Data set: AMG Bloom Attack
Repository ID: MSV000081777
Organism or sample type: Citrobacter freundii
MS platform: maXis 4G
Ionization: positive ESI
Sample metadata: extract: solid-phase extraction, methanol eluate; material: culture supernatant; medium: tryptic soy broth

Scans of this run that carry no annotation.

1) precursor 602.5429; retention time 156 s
**w (0-5%)** 121.139, 183.235, 243.192, 246.240, 265.274, 312.287
**m (5-20%)** 136.137, 160.124, 215.185, 218.238, 229.261, 230.219, 263.262, 329.332, 341.293, 361.362, 460.423, 488.431, 602.543
**s (20-50%)** 116.123, 120.135, 167.158, 245.243, 487.428
**vs (50-100%)** 217.234, 340.291, 360.359, 459.417

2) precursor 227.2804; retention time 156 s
**w (0-5%)** 84.117, 87.933, 97.110, 105.080, 113.155, 115.117, 125.126, 126.151, 164.187, 170.189, 171.192, 176.154, 180.161, 181.190, 182.132, 182.207, 183.210, 184.189, 197.157, 199.234, 210.249, 211.211, 213.161
**m (5-20%)** 114.143, 183.176
**vs (50-100%)** 227.281

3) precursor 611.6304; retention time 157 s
**w (0-5%)** 199.199, 260.278, 298.351, 425.464
**m (5-20%)** 101.116, 120.135, 169.211, 175.150, 195.201, 197.219, 199.236, 217.233, 227.208, 229.261, 246.231, 288.287, 295.325, 296.335, 342.339, 344.341, 395.447, 455.476, 583.592, 584.596
**s (20-50%)** 259.275
**vs (50-100%)** 174.146, 245.227, 287.283

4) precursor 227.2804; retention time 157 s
**w (0-5%)** 85.079, 86.081, 96.059, 98.105, 106.115, 108.132, 115.149, 122.152, 125.127, 141.170, 154.196, 156.154, 171.182, 178.167, 180.187, 180.208, 181.185, 181.914, 182.150, 183.174, 199.210, 208.172
**m (5-20%)** 114.144
**vs (50-100%)** 227.280

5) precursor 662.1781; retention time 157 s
**m (5-20%)** 110.123, 116.123, 120.135, 169.211, 171.191, 183.231, 193.207, 195.203, 197.218, 199.200, 211.242, 217.233, 218.216, 230.220, 244.242, 246.229, 298.314, 326.363, 496.540, 543.583
**s (20-50%)** 150.171, 220.210, 229.261, 333.345, 658.698, 659.702
**vs (50-100%)** 192.201, 245.227

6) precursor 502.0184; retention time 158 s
**w (0-5%)** 188.231, 211.242, 214.260, 218.237, 233.238, 287.310, 380.373, 388.367
**m (5-20%)** 119.103, 127.145, 137.139, 155.152, 183.233, 230.264, 261.245, 286.308, 376.396, 384.409, 399.387, 408.381, 473.497
**s (20-50%)** 120.136, 136.137, 213.258, 217.234, 245.241
**vs (50-100%)** 229.260, 383.406

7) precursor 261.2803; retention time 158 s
**w (0-5%)** 91.097, 93.112, 103.102, 136.136, 146.164, 170.185, 234.272
**m (5-20%)** 113.086, 114.142, 121.137, 216.237
**s (20-50%)** 188.229, 233.272
**vs (50-100%)** 120.136, 261.280

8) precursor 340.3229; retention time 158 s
**w (0-5%)** 117.128, 137.137, 167.151, 168.157, 169.131, 183.174, 194.207, 196.186, 197.198, 206.223, 218.192, 219.199, 240.222, 280.311, 312.310
**m (5-20%)** 107.098, 168.131, 185.193, 195.181, 213.220, 223.190, 233.224, 235.233, 325.353
**vs (50-100%)** 116.123, 212.216, 234.232, 340.322

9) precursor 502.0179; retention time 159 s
**w (0-5%)** 228.207
**m (5-20%)** 116.124, 127.145, 137.138, 183.232, 211.239, 214.262, 230.219, 230.264, 233.237, 245.241, 261.243, 263.265, 286.308, 342.332, 376.397, 377.397, 384.408, 388.366, 408.376
**s (20-50%)** 120.135, 155.152, 213.258, 217.233, 383.406, 399.387
**vs (50-100%)** 136.137, 229.260

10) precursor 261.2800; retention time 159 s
**w (0-5%)** 92.124, 106.122, 107.101, 113.076, 113.103, 114.142, 119.124, 128.120, 131.111, 139.153, 156.156, 160.145, 170.184, 174.182, 189.230, 203.174, 206.188, 216.202, 234.281
**m (5-20%)** 91.094, 121.139, 136.137, 188.228, 216.238, 220.211
**s (20-50%)** 233.273
**vs (50-100%)** 120.135, 261.280

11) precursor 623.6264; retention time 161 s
**w (0-5%)** 120.135, 156.173, 183.233, 184.192, 213.256, 217.233, 230.219, 343.356, 344.340, 378.341, 423.418, 441.453, 447.430, 492.474, 623.626
**m (5-20%)** 167.158, 212.200, 230.263, 281.279, 309.287, 395.373, 440.453, 607.597
**s (20-50%)** 606.592
**vs (50-100%)** 229.260

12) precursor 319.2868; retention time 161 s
**w (0-5%)** 133.101, 136.114, 144.143, 145.117, 148.145, 163.168, 179.148, 186.176, 187.144, 188.131, 218.170, 230.188, 255.241, 289.333, 292.336, 304.236
**m (5-20%)** 120.135, 128.166, 132.115, 160.122, 166.165, 207.156, 274.263
**s (20-50%)** 205.166, 206.151, 319.283
**vs (50-100%)** 178.144, 273.260
